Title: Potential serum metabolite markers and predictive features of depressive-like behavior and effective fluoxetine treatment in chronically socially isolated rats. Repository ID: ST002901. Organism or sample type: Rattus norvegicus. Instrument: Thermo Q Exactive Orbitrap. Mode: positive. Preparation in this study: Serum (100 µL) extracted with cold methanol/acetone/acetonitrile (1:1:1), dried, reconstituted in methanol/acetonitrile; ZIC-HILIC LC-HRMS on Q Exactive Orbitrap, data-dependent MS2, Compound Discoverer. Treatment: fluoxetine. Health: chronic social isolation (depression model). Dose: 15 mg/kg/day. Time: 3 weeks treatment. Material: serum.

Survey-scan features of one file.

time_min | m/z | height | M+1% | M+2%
11.60 | 173.0780 | 4.0e5 | - | -
11.60 | 610.9124 | 3.8e5 | - | -
11.60 | 90.9805 | 3.4e5 | - | -
11.60 | 601.3826 | 3.1e5 | 47 | -
11.60 | 833.8640 | 2.9e5 | - | -
11.60 | 430.9371 | 2.7e5 | - | -
11.60 | 649.8937 | 2.6e5 | - | -
11.60 | 778.3570 | 2.6e5 | - | -
11.60 | 498.8619 | 2.6e5 | - | -
11.60 | 202.9898 | 2.5e5 | - | -
11.60 | 518.3203 | 2.0e5 | - | -
11.60 | 93.2027 | 2.0e5 | - | -
11.60 | 814.8756 | 1.7e5 | - | -
11.60 | 105.0548 | 1.5e5 | - | -
11.60 | 880.3376 | 1.1e5 | - | -
11.60 | 624.8446 | 1.1e5 | - | -
11.60 | 642.3842 | 1.0e5 | - | -
11.60 | 882.8603 | 1.0e5 | - | -
11.60 | 250.1772 | 9.9e4 | - | -
11.60 | 594.9171 | 9.2e4 | - | -
11.60 | 90.9877 | 8.0e4 | - | -
11.66 | 226.9464 | 1.6e6 | - | -
11.66 | 105.0460 | 7.6e5 | - | -
11.66 | 217.1041 | 3.6e5 | - | -
11.66 | 678.8997 | 3.3e5 | - | -
11.66 | 271.9803 | 1.3e5 | - | -
11.66 | 181.0079 | 1.2e5 | - | -
11.71 | 757.9030 | 1.4e6 | - | -
11.71 | 825.8907 | 1.2e6 | - | -
11.71 | 260.0110 | 9.3e5 | - | -
11.71 | 198.0377 | 8.4e5 | - | -
11.71 | 798.3699 | 6.8e5 | - | -
11.71 | 90.9734 | 6.5e5 | - | -
11.71 | 154.0738 | 4.9e5 | - | -
11.71 | 764.3751 | 4.6e5 | - | -
11.71 | 105.0471 | 3.7e5 | - | -
11.71 | 730.8873 | 2.4e5 | - | -
11.71 | 284.9093 | 1.1e5 | - | -
11.71 | 261.1300 | 7.4e4 | - | -
11.71 | 284.9925 | 6.9e4 | - | -
11.71 | 144.0804 | 5.9e4 | - | -
11.76 | 231.1697 | 1.1e6 | - | -
11.76 | 219.0971 | 4.0e5 | - | -
11.76 | 338.9639 | 3.8e5 | - | -
11.76 | 130.0625 | 3.5e5 | - | -
11.76 | 662.9014 | 1.4e5 | - | -
11.76 | 64.0292 | 1.2e5 | - | -
11.76 | 107.0602 | 1.2e5 | - | -
11.82 | 158.9723 | 3.0e5 | - | -
11.82 | 352.8966 | 1.9e5 | - | -
11.82 | 488.8714 | 1.5e5 | - | -
11.82 | 239.0132 | 9.6e4 | - | -
11.82 | 124.0387 | 7.0e4 | - | -
11.82 | 148.9350 | 5.7e4 | - | -
11.87 | 874.9488 | 1.0e6 | 98 | -
11.87 | 885.9407 | 1.0e6 | 90 | -
11.87 | 863.9581 | 9.6e5 | 98 | -
11.87 | 852.9673 | 9.0e5 | 86 | -
11.87 | 304.8935 | 3.5e5 | - | -
11.87 | 440.8682 | 1.5e5 | - | -
11.93 | 191.1021 | 7.0e5 | - | -
11.93 | 235.0659 | 6.2e5 | - | -
11.93 | 274.0588 | 6.0e5 | - | -
11.93 | 213.0841 | 5.2e5 | - | -
11.93 | 303.0532 | 2.1e5 | - | -
11.93 | 316.9836 | 6.1e4 | - | -
11.98 | 255.9772 | 8.3e5 | - | -
11.98 | 192.0369 | 6.5e5 | - | -
11.98 | 146.0808 | 4.2e5 | - | -
11.98 | 79.0415 | 8.1e4 | - | -
11.98 | 141.1019 | 4.1e4 | - | -
12.04 | 101.0708 | 1.2e6 | - | -
12.04 | 117.0656 | 1.2e6 | - | -
12.04 | 170.0613 | 1.2e6 | - | -
12.04 | 148.0732 | 1.0e6 | - | -
12.04 | 79.0429 | 8.5e5 | - | -
12.04 | 149.0803 | 8.1e5 | - | -
12.04 | 152.0315 | 8.1e5 | - | -
12.04 | 102.0548 | 7.6e5 | - | -
12.04 | 80.0494 | 1.9e5 | - | -
12.04 | 207.0137 | 1.4e5 | - | -
12.04 | 82.0650 | 1.3e5 | - | -
12.04 | 175.1073 | 9.4e4 | - | -
12.04 | 124.0884 | 7.7e4 | - | -
12.09 | 114.0660 | 1.3e6 | - | -
12.09 | 113.1071 | 3.7e5 | - | -
12.09 | 212.0122 | 1.2e5 | - | -
12.09 | 144.0652 | 1.2e5 | - | -
12.09 | 154.0583 | 4.9e4 | - | -
12.15 | 72.0807 | 5.6e5 | - | -
12.15 | 88.0755 | 4.9e5 | - | -
12.15 | 141.1131 | 4.1e5 | 10 | -
12.15 | 218.0007 | 3.1e5 | - | -
12.15 | 285.9878 | 2.5e5 | - | -
12.15 | 158.1172 | 2.4e5 | - | -
12.15 | 345.0748 | 1.4e5 | - | -
12.15 | 245.0112 | 1.3e5 | - | -
12.15 | 60.0809 | 6.0e4 | - | -
12.15 | 121.0839 | 3.3e4 | - | -
12.20 | 87.0551 | 1.4e6 | - | -
